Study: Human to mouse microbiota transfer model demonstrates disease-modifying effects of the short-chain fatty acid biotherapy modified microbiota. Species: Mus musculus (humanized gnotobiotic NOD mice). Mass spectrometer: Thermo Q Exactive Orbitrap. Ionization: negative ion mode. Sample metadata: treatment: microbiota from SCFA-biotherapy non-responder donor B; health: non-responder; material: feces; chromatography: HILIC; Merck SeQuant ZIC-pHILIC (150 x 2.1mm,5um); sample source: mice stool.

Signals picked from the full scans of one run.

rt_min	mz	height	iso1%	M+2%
14.36	321.0954	3.0e5	-	-
14.37	289.0695	5.2e5	-	-
14.37	275.0541	2.8e5	-	-
14.39	253.0933	6.4e5	-	-
14.39	256.0938	4.7e5	-	-
14.39	365.1066	4.1e5	-	-
14.39	171.0298	3.0e5	-	-
14.40	328.0891	2.9e5	-	-
14.40	414.1619	2.7e5	-	-
14.42	341.1088	2.4e6	-	-
14.42	173.0454	5.0e5	-	-
14.42	231.0620	5.0e5	-	-
14.42	387.1522	4.2e5	-	-
14.42	382.1979	3.7e5	-	-
14.43	464.2149	3.5e5	-	-
14.43	170.0458	3.4e5	-	-
14.43	254.0784	3.2e5	-	-
14.45	300.1392	4.9e5	-	-
14.45	182.0570	3.9e5	-	-
14.45	209.1040	3.4e5	-	-
14.45	416.1741	2.9e5	-	-
14.45	470.1475	2.8e5	-	-
14.46	194.0323	8.7e5	-	-
14.46	227.1383	2.6e5	-	-
14.48	255.0508	1.2e6	12	-
14.48	258.0711	6.9e5	-	-
14.48	201.1243	4.6e5	-	-
14.48	167.0347	3.1e5	-	-
14.48	112.0514	3.1e5	-	-
14.49	249.0968	1.9e6	-	-
14.49	261.0727	8.4e5	-	-
14.49	121.0294	6.7e5	-	-
14.49	306.1383	3.7e5	-	-
14.49	466.1192	3.4e5	-	-
14.49	455.2366	3.3e5	-	-
14.49	347.1453	2.6e5	-	-
14.51	118.0509	2.7e6	6	-
14.51	206.0569	1.0e6	14	-
14.51	430.1579	5.6e5	-	-
14.51	315.0723	5.4e5	-	-
14.51	275.0760	4.2e5	-	-
14.51	471.1594	3.9e5	-	-
14.51	225.0614	3.8e5	-	-
14.51	187.0247	3.6e5	-	-
14.51	391.0781	2.7e5	-	-
14.52	311.0557	7.6e5	-	-
14.52	395.0506	5.0e5	-	-
14.52	314.0551	3.5e5	-	-
14.52	515.1729	3.2e5	-	-
14.54	217.0288	9.5e5	-	-
14.54	404.1784	7.2e5	-	-
14.55	89.0242	1.5e6	-	-
14.55	205.0715	1.1e6	-	-
14.55	123.0613	5.7e5	-	-
14.55	226.0831	2.7e5	-	-
14.57	266.0879	1.6e6	17	-
14.57	278.0881	7.3e5	-	-
14.57	300.1200	5.4e5	-	-
14.57	417.1617	4.6e5	-	-
14.57	315.0543	3.6e5	-	-
14.57	210.0400	2.9e5	-	-
14.57	359.1191	2.7e5	-	-
14.58	155.0653	5.2e5	-	-
14.60	239.0772	9.3e5	-	-
14.61	164.0716	1.1e6	-	-
14.61	425.1675	3.9e5	-	-
14.61	156.0665	2.5e5	-	-
14.63	392.1169	3.7e5	-	-
14.63	227.0230	3.5e5	-	-
14.63	216.0359	3.0e5	-	-
14.64	204.0511	2.7e6	-	-
14.64	314.1355	1.8e6	-	-
14.64	270.0610	7.3e5	-	-
14.64	244.0824	7.1e5	-	-
14.64	223.1087	5.7e5	-	-
14.64	145.0505	4.5e5	-	-
14.66	285.0283	8.8e5	-	-
14.66	260.0772	5.7e5	-	-
14.66	196.0284	4.2e5	-	-
14.66	164.0645	3.8e5	-	-
14.66	268.0130	3.2e5	-	-
14.66	329.0866	3.0e5	-	-
14.66	368.0985	2.8e5	-	-
14.66	130.0619	2.6e5	-	-
14.68	259.0127	1.1e6	-	-
14.68	243.0619	6.6e5	-	-
14.68	271.1289	5.2e5	-	-
14.69	331.1265	7.5e5	-	-
14.71	193.0351	2.6e6	-	-
14.71	202.0832	1.3e6	-	-
14.71	200.0563	1.2e6	-	-
14.72	187.1086	1.4e6	11	-
14.72	299.0407	9.8e5	-	-
14.72	174.0768	6.0e5	-	-
14.72	205.0544	2.5e5	-	-
14.74	173.0565	1.3e6	-	-
14.74	222.9916	7.8e5	-	-
14.74	316.0695	4.7e5	-	-
14.74	484.1662	3.2e5	-	-
14.74	225.0989	3.1e5	-	-
14.75	349.1610	6.1e5	-	-
14.75	146.0629	3.7e5	-	-
14.75	501.0951	3.2e5	60	-
14.75	161.0562	2.8e5	-	-
14.75	307.0666	2.7e5	-	-
14.77	94.9805	2.6e6	-	-
14.77	408.1507	4.8e5	-	-
14.77	259.0821	3.2e5	-	-
14.77	279.0176	3.1e5	-	-
14.77	411.1618	3.0e5	-	-
14.77	317.0869	2.8e5	-	-
14.80	137.0243	3.7e5	-	-
14.80	271.0575	2.9e5	-	-
14.81	290.0702	8.0e5	-	-
14.81	416.1186	4.6e5	-	-
14.81	92.0474	3.7e5	-	-
14.81	169.0310	3.3e5	-	-
14.81	346.1128	2.8e5	-	-
14.81	371.1200	2.8e5	-	-
14.83	130.0508	2.6e6	6	-
14.83	215.0559	2.4e6	-	-
14.83	225.0072	1.8e6	-	-
14.83	234.0616	1.3e6	-	-
14.83	241.0355	1.1e6	-	-
14.83	222.0440	8.8e5	-	-
14.83	265.0828	8.7e5	-	-
14.83	415.1790	5.9e5	-	-
14.83	260.0887	5.3e5	-	-
14.83	181.0139	5.1e5	-	-
14.83	246.0613	5.0e5	-	-
14.83	526.1008	3.8e5	-	-
14.83	435.1137	3.0e5	-	-
14.83	312.1199	2.9e5	-	-
14.83	317.1349	2.8e5	-	-
14.84	287.0770	2.8e6	14	-
14.84	232.0459	1.2e6	-	-
14.84	146.0266	7.2e5	-	-
14.84	186.0264	6.0e5	-	-
14.84	257.1253	5.8e5	-	-
14.86	152.0595	2.3e6	-	-
14.86	276.0723	7.8e5	-	-
14.86	326.1097	7.1e5	-	-
14.86	146.0553	6.7e5	-	-
14.86	208.0202	3.8e5	-	-
14.86	418.1569	3.3e5	-	-
14.86	319.0662	3.3e5	-	-
14.86	179.5668	2.6e5	-	-
14.87	94.9804	2.7e6	-	-
14.87	286.0599	2.1e6	-	-
14.87	335.1459	9.4e5	-	-
14.87	280.0921	4.7e5	-	-
14.87	153.0554	4.1e5	-	-
14.87	379.1350	3.8e5	-	-
14.87	216.0598	2.8e5	-	-
14.89	102.0558	2.0e6	-	-
14.89	224.0675	1.4e6	11	-
14.89	300.0490	1.0e6	-	-
14.89	202.0032	8.7e5	-	-
14.89	185.0566	8.4e5	-	-
14.89	315.0821	8.0e5	-	-
14.89	325.0348	7.5e5	-	-
14.89	241.0022	5.1e5	-	-
14.89	147.0431	4.3e5	-	-
14.90	301.0534	9.7e5	-	-
14.90	297.0828	7.4e5	-	-
14.90	184.0015	4.4e5	-	-
14.90	245.0775	4.3e5	-	-
14.90	228.0512	4.1e5	-	-
14.90	297.1453	3.8e5	-	-
14.90	204.0876	3.2e5	-	-
14.92	303.0715	1.8e6	14	-
14.92	150.0228	1.5e6	13	-
14.92	146.0578	8.6e5	-	-
14.92	487.1705	3.6e5	-	-
14.92	348.0910	3.3e5	-	-
14.93	558.0630	4.1e5	-	-
14.93	146.0300	3.1e5	-	-
14.93	486.0897	2.8e5	-	-
14.95	306.0494	2.4e6	10	-
14.95	146.0650	8.5e5	-	-
14.95	219.0508	4.8e5	-	-
14.95	355.1503	4.7e5	-	-
14.95	240.0256	3.3e5	-	-
14.95	371.1565	2.8e5	-	-
14.96	391.1718	1.0e6	-	-
14.96	242.0550	8.1e5	-	-
14.96	290.0873	5.7e5	-	-
14.96	146.0235	5.3e5	-	-
14.96	430.2296	4.7e5	-	-
14.96	377.1312	2.6e5	-	-
14.98	340.1250	1.7e6	-	-
14.98	196.0614	7.0e5	-	-
14.98	94.0297	3.9e5	-	-
14.98	219.1752	3.4e5	-	-
14.98	248.0231	2.9e5	-	-
14.99	280.1053	8.5e5	-	-
14.99	389.1671	4.5e5	-	-
14.99	240.0765	3.4e5	-	-
14.99	174.0561	2.9e5	-	-
14.99	256.0937	2.6e5	-	-
14.99	275.1081	2.6e5	-	-
15.01	89.0242	1.6e6	-	-
15.01	313.1139	8.9e5	-	-
15.01	445.1575	6.2e5	-	-
15.01	127.0512	4.7e5	-	-
15.01	287.1248	2.8e5	-	-
15.01	397.1464	2.6e5	-	-
15.02	173.0929	7.1e5	-	-
15.02	306.1197	6.3e5	-	-
15.02	167.0436	6.2e5	-	-
15.02	144.0776	5.4e5	-	-
15.02	218.0390	4.2e5	-	-
15.02	464.2147	4.1e5	-	-
15.02	188.0675	3.7e5	-	-
15.02	474.1810	3.1e5	-	-
15.02	329.1351	3.0e5	-	-
15.02	179.0273	2.7e5	-	-
15.02	436.1561	2.6e5	-	-
15.04	216.0510	1.1e6	-	-
15.04	229.0351	5.5e5	-	-
15.04	227.0390	4.5e5	-	-
15.04	188.1039	3.5e5	-	-
15.04	296.1614	2.7e5	-	-
15.06	199.0246	1.5e6	-	-
15.06	223.0280	1.2e6	-	-
15.06	451.1927	7.8e5	26	-
15.06	202.1195	2.6e5	-	-
15.07	124.0400	2.2e6	-	-
15.07	160.0614	1.5e6	-	-
15.07	152.0725	1.0e6	-	-
15.07	269.0887	8.2e5	-	-
15.07	301.0782	5.7e5	-	-
15.07	283.1050	4.2e5	-	-
15.09	89.0242	1.8e6	-	-
15.09	346.1269	6.8e5	-	-
15.09	126.0559	5.0e5	-	-
15.09	293.1233	3.8e5	-	-
15.10	143.0348	1.1e6	-	-
15.10	291.1194	7.5e5	-	-
15.10	378.1035	6.9e5	-	-
15.10	141.0167	5.4e5	-	-
15.10	277.1044	4.5e5	-	-
15.10	286.1053	3.8e5	-	-
15.10	359.1195	3.7e5	-	-
15.10	325.1261	3.2e5	-	-
15.10	153.0172	3.0e5	-	-
15.10	430.1935	2.7e5	-	-
15.12	260.1249	2.6e6	12	-
15.12	456.2499	3.9e5	-	-
15.12	269.1138	2.9e5	-	-
15.13	101.0242	1.5e6	-	-
15.13	149.0454	4.6e5	-	-
15.13	357.1419	4.0e5	-	-
15.15	119.0348	1.2e6	-	-
15.15	175.0246	1.1e6	-	-
15.15	314.0866	4.8e5	-	-
15.15	447.1731	4.0e5	-	-
15.15	290.1007	3.1e5	-	-
15.16	479.1989	2.0e6	-	-
15.16	113.0243	1.9e6	-	-
15.16	373.1600	7.1e5	-	-
15.16	213.0403	5.6e5	-	-
15.16	403.1471	4.9e5	-	-
15.16	310.0678	3.6e5	-	-
15.16	241.0934	2.6e5	-	-
15.18	90.9712	1.4e6	-	-
15.18	245.0665	7.4e5	-	-
15.18	87.0086	3.5e5	-	-
15.21	159.0297	1.5e6	11	-
15.21	265.0564	1.4e6	-	-
15.21	332.1460	6.5e5	-	-
15.21	221.0301	5.4e5	-	-
15.21	187.9875	4.1e5	-	-
15.21	115.0399	3.7e5	-	-
15.22	211.0011	1.7e6	-	-
15.22	338.0884	3.8e5	-	-
15.22	218.0295	2.9e5	-	-
15.24	316.1150	8.0e5	-	-
15.24	480.2039	4.7e5	-	-
15.24	340.1090	4.5e5	-	-
15.24	114.0195	3.7e5	-	-
15.24	261.0727	3.1e5	-	-
15.25	247.0933	7.4e5	-	-
15.25	413.1078	3.3e5	-	-
15.25	192.9902	2.8e5	-	-
15.27	154.0120	1.8e6	-	-
15.27	379.1717	3.5e5	-	-
15.27	398.1924	2.6e5	-	-
15.28	171.0062	1.9e6	20	-
15.28	115.0035	9.1e5	-	-
15.28	229.0463	6.3e5	-	-
15.28	388.1474	5.1e5	-	-
15.28	169.9860	4.1e5	-	-
15.28	132.0476	3.0e5	-	-
15.30	193.0174	9.2e5	-	-
15.30	189.0403	4.6e5	-	-
15.30	157.0140	4.2e5	-	-
15.30	171.0297	4.0e5	-	-
15.30	190.0720	3.8e5	-	-
15.30	116.0856	3.6e5	-	-
15.31	251.0229	1.0e6	-	-
15.31	321.1176	9.7e5	-	-
15.31	318.0824	5.0e5	-	-
15.31	356.1209	4.2e5	-	-
15.33	243.0177	1.1e6	-	-
15.33	334.0332	8.0e5	-	-
15.33	198.0406	7.9e5	-	-
15.33	253.0928	4.5e5	-	-
15.33	282.0646	4.4e5	-	-
15.33	290.0443	3.8e5	-	-
15.33	430.1570	3.7e5	-	-
15.33	190.0509	3.7e5	-	-
15.33	187.0246	3.1e5	-	-
15.33	279.0177	3.0e5	-	-
15.33	384.1880	2.6e5	-	-
15.34	217.0827	1.8e6	10	-
15.34	230.0303	1.6e6	-	-
15.34	408.0955	6.3e5	-	-
15.34	284.0443	5.5e5	-	-
15.34	268.0491	3.4e5	-	-
15.34	213.0072	3.2e5	-	-
15.34	275.0768	3.2e5	-	-
15.34	87.0085	3.1e5	-	-
15.34	289.0557	2.8e5	-	-
15.36	218.0126	2.7e6	9	-
15.36	336.0935	1.8e6	-	-
15.36	142.0508	8.0e5	-	-
15.36	255.0723	5.3e5	-	-
15.36	247.0460	4.2e5	-	-
15.36	131.0460	3.9e5	-	-
15.36	194.0316	2.9e5	-	-
15.36	448.1554	2.6e5	-	-
15.37	311.0556	3.5e5	-	-
15.37	286.0782	3.4e5	-	-
15.37	126.0196	3.0e5	-	-
15.37	244.0578	2.8e5	-	-
15.39	202.0355	9.7e5	-	-
15.39	174.0619	5.5e5	-	-
15.39	414.1984	3.1e5	-	-
15.40	323.0281	2.6e6	11	-
15.40	137.0536	6.8e5	-	-
15.40	468.1711	3.9e5	-	-
15.40	281.0335	3.4e5	-	-
15.40	380.1191	2.9e5	-	-
15.40	377.1561	2.8e5	-	-
15.40	331.1623	2.6e5	-	-
15.42	243.0508	2.1e6	-	-
15.42	259.0456	1.4e6	-	-
15.42	492.2689	1.1e6	-	-
15.42	246.0439	1.0e6	-	-
15.42	117.0035	6.2e5	-	-
15.42	476.1513	5.9e5	21	-
15.42	200.0675	4.5e5	-	-
15.42	116.0564	3.2e5	-	-
15.44	102.0558	2.3e6	-	-
15.44	90.9712	1.6e6	-	-
15.44	405.0706	9.5e5	21	-
15.44	365.1200	4.9e5	-	-
15.44	432.1988	4.0e5	-	-
15.44	278.0880	3.3e5	-	-
15.44	146.0821	2.9e5	-	-
15.45	317.1098	1.5e6	-	-
15.45	486.0907	4.4e5	-	-
15.45	174.0769	4.3e5	-	-
15.45	232.0824	3.4e5	-	-
15.45	274.1516	2.8e5	-	-
15.47	273.0611	1.2e6	-	-
15.47	293.0993	7.7e5	-	-
15.47	274.0559	6.5e5	-	-
15.47	244.0456	5.8e5	-	-
15.47	307.1511	2.9e5	-	-
15.47	385.0437	2.9e5	-	-
15.48	300.0842	1.5e6	-	-
15.48	242.0779	9.2e5	-	-
15.48	282.0701	3.1e5	-	-
15.48	404.1412	3.1e5	-	-
15.50	317.0540	8.1e5	-	-
15.50	182.0457	4.8e5	-	-
15.50	87.0086	2.8e5	-	-
15.50	225.0991	2.7e5	-	-
15.51	274.1044	1.9e6	12	-
15.51	90.9712	1.6e6	-	-
15.51	165.0555	1.4e6	-	-
15.51	206.9967	1.1e6	-	-
15.51	337.0944	7.4e5	-	-
15.51	356.0983	5.5e5	-	-
15.51	166.0143	5.1e5	-	-
15.51	173.0930	2.9e5	-	-
15.51	493.2716	2.6e5	-	-
15.53	252.0544	9.4e5	-	-
15.53	258.0382	9.1e5	-	-
15.53	312.0947	5.7e5	-	-
15.53	373.1359	2.9e5	-	-
15.53	162.0407	2.6e5	-	-
15.53	445.1930	2.6e5	-	-
15.54	289.1403	6.4e5	-	-
15.54	246.1456	3.0e5	-	-
15.54	504.1633	2.5e5	-	-
15.56	402.1035	1.8e6	20	-
15.56	192.0523	5.4e5	-	-
